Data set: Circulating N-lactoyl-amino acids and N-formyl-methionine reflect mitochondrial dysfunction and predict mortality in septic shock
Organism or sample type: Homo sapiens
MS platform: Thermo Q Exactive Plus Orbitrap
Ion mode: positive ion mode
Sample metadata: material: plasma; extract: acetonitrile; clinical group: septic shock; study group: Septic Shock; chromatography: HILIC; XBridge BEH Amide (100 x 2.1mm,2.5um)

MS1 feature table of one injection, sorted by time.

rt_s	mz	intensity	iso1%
490	175.125	5.3e5	-
490	183.110	2.1e5	-
490	175.131	1.6e5	-
490	162.125	1.3e5	-
490	175.044	1.2e5	-
490	175.104	1.1e5	-
490	175.136	8.8e4	-
490	159.610	8.2e4	-
491	129.102	1.3e6	6
491	117.074	5.7e5	9
491	289.053	3.9e5	9
491	85.065	3.1e5	-
491	293.218	2.3e5	19
491	101.107	1.8e5	-
491	74.024	1.3e5	-
491	82.065	1.3e5	-
491	479.123	1.0e5	-
491	142.086	9.8e4	-
491	387.030	8.6e4	-
491	143.118	8.3e4	-
491	337.182	8.2e4	-
492	99.092	1.3e6	6
492	100.076	9.4e5	6
492	98.096	5.0e5	6
492	185.069	2.9e5	-
492	144.138	2.8e5	-
492	117.102	2.8e5	-
492	116.107	2.5e5	-
492	190.157	2.0e5	-
492	113.107	1.5e5	-
492	98.060	1.3e5	-
492	256.300	1.2e5	-
492	214.647	9.9e4	-
492	315.200	8.9e4	-
492	131.083	8.7e4	-
492	514.096	8.1e4	28
493	207.051	2.1e5	-
493	112.076	1.3e5	-
493	87.092	8.1e4	-
494	144.102	3.6e5	-
